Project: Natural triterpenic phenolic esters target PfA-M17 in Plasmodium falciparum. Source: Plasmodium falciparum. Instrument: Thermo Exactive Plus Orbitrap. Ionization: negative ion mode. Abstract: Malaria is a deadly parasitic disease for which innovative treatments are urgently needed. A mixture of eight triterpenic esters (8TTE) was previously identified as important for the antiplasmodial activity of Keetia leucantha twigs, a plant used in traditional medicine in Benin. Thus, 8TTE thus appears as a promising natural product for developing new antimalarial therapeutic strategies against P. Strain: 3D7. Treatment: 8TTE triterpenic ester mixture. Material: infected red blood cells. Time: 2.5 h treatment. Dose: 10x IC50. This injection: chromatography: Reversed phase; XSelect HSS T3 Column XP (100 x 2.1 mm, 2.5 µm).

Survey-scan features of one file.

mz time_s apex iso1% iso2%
141.017 2 5.0e6 - -
141.017 12 5.0e6 - -
96.970 12 1.6e6 - -
119.035 12 6.4e5 - -
174.956 14 2.7e6 - -
96.970 14 1.5e6 - -
141.017 18 4.5e6 - -
119.035 18 6.1e5 - -
155.002 20 8.0e5 - -
141.017 23 4.6e6 - -
96.970 23 1.4e6 - -
155.002 25 8.5e5 - -
174.956 28 2.4e6 - -
96.970 31 1.4e6 - -
141.017 39 4.7e6 - -
141.017 43 4.6e6 - -
119.035 43 5.7e5 - -
116.928 44 1.4e6 - -
155.002 46 8.3e5 - -
343.037 49 2.6e6 26 32
236.992 49 8.2e5 3 15
176.981 49 4.7e5 4 49
141.092 49 4.7e5 - -
283.028 51 4.3e6 4 14
116.929 51 1.2e6 - -
202.028 51 5.5e5 - -
365.031 52 2.1e6 10 12
447.035 52 1.8e6 16 13
529.037 52 4.8e5 23 12
158.989 58 7.7e5 - -
223.014 60 7.2e5 7 -
116.928 61 5.1e5 - -
305.014 62 4.9e5 - -
140.970 64 7.2e5 - -
141.006 64 5.5e5 - -
158.989 66 1.6e6 - -
141.005 66 7.7e5 - -
119.035 66 1.0e6 - -
223.015 68 6.9e5 - -
463.008 68 6.1e5 20 17
143.021 70 3.3e6 - -
141.014 70 4.8e6 - -
140.970 70 1.3e6 - -
223.014 70 1.1e6 - -
223.025 70 1.0e6 - -
305.014 70 7.5e5 - -
141.028 70 6.3e5 - -
141.022 71 7.9e5 - -
715.038 72 3.2e6 - -
141.032 72 6.0e5 - -
471.033 72 6.0e5 22 -
127.001 72 5.4e5 - -
158.989 72 3.0e6 - -
797.041 72 9.2e5 - -
569.003 72 6.9e5 19 -
227.101 72 6.0e5 - -
169.048 73 1.9e6 7 -
145.098 73 6.3e5 - -
731.012 74 3.8e6 21 7
157.994 74 2.0e6 - -
140.778 74 5.7e5 - -
772.013 74 5.1e5 37 -
419.977 74 4.8e5 19 -
746.986 74 1.6e6 26 18
680.957 74 6.6e5 16 -
716.041 74 6.4e5 - -
102.056 74 6.0e5 - -
500.977 75 3.8e6 12 12
582.980 75 3.8e6 15 13
418.974 75 4.4e6 - -
336.971 75 3.9e6 7 13
158.989 75 3.6e6 5 -
664.983 75 2.9e6 17 13
254.968 75 1.1e6 - -
598.954 75 6.7e5 18 24
420.972 75 5.5e5 - -
762.959 75 5.2e5 - -
516.951 75 5.0e5 15 21
158.995 75 4.9e5 - -
131.046 76 1.4e6 - -
141.063 76 1.4e6 - -
446.042 76 6.5e5 16 -
512.071 76 5.9e5 - -
145.061 76 4.1e6 - -
266.062 76 2.6e6 10 -
173.104 76 2.2e6 8 -
348.065 76 2.2e6 11 -
430.068 76 1.2e6 - -
318.068 76 9.7e5 13 -
255.107 76 7.7e5 - -
364.039 76 6.8e5 - -
200.033 76 6.1e5 - -
320.034 76 5.4e5 - -
350.044 76 5.0e5 - -
400.071 76 4.8e5 - -
401.097 77 4.9e6 13 -
186.038 77 4.9e6 5 -
213.049 77 3.0e6 6 -
156.028 77 2.8e6 4 -
483.100 77 2.3e6 - -
165.078 77 2.3e6 - -
309.068 77 1.3e6 - -
417.071 77 1.1e6 - -
252.046 77 9.2e5 - -
268.041 77 9.1e5 - -
334.049 77 7.7e5 - -
295.052 77 7.5e5 - -
238.031 77 7.3e5 - -
391.071 77 6.6e5 - -
170.043 78 4.8e6 4 -
335.068 78 2.5e6 10 -
321.080 78 2.4e6 - -
200.054 78 1.6e6 - -
364.116 78 1.5e6 - -
405.142 78 1.4e6 13 -
348.121 78 1.3e6 - -
161.045 78 1.2e6 - -
113.036 78 1.1e6 - -
222.015 78 9.6e5 - -
282.119 78 9.3e5 - -
334.105 78 9.0e5 - -
155.001 78 8.0e5 - -
391.127 78 7.7e5 - -
324.083 78 6.0e5 - -
104.035 78 4.7e6 3 -
392.161 78 4.7e6 17 -
284.098 78 2.0e6 - -
127.051 78 1.0e6 - -
254.088 78 7.3e5 - -
513.145 78 7.0e5 - -
735.270 78 6.6e5 32 -
214.048 78 6.1e5 - -
369.145 79 4.4e6 11 -
333.079 79 2.0e6 - -
101.024 79 6.7e5 - -
238.089 79 2.6e6 - -
143.035 79 1.3e6 - -
378.110 80 5.0e6 11 5
130.051 80 4.3e6 6 -
713.288 80 1.2e6 27 14
328.128 80 9.0e5 12 -
271.106 80 5.4e5 - -
658.256 80 1.9e6 23 8
616.209 80 6.1e5 20 -
141.092 80 5.9e5 - -
237.100 81 1.2e6 28 61
237.102 81 9.9e5 - -
119.035 82 3.9e6 - -
113.024 82 2.4e6 6 -
237.098 82 2.3e6 15 32
268.103 82 1.5e6 - -
477.176 82 7.4e5 - -
325.125 82 3.1e6 13 -
104.035 82 1.7e6 - -
131.035 82 9.5e5 8 -
600.221 82 9.4e5 26 -
87.008 82 5.3e5 - -
89.024 83 4.4e6 4 -
119.035 83 3.8e6 5 -
180.059 83 2.6e6 3 2
422.143 83 2.4e6 15 3
143.035 83 2.3e6 7 -
101.024 83 1.7e6 5 -
359.119 83 1.5e6 12 -
417.167 83 8.4e5 - -
149.045 83 8.4e5 - -
310.114 83 6.4e5 14 -
237.117 83 5.2e5 - -
419.170 83 4.9e5 - -
161.045 83 4.0e6 7 -
320.075 83 2.9e6 - -
311.109 83 9.1e5 - -
237.102 83 5.2e5 - -
118.051 84 3.3e6 - -
130.062 84 8.5e5 - -
310.125 84 5.3e5 - -
116.928 85 6.0e5 - -
174.956 85 4.8e5 - -
237.085 86 1.7e6 - -
89.024 86 2.8e6 - -
294.119 86 2.6e6 11 2
297.122 86 1.2e6 13 -
237.064 86 4.7e5 - -
387.144 87 8.0e5 18 -
151.061 87 5.0e5 - -
458.181 87 5.3e5 - -
131.046 88 2.9e6 - -
116.071 88 8.5e5 - -
149.045 88 5.9e5 - -
114.056 89 4.7e6 - -
89.024 89 1.8e6 - -
237.086 89 1.6e6 - -
215.033 89 9.1e5 8 32
116.928 89 8.2e5 - -
211.001 89 7.3e5 5 -
271.022 89 5.9e5 9 -
431.170 89 5.5e5 17 -
319.094 90 2.4e6 - -
298.114 90 1.8e6 - -
321.080 90 4.8e5 - -
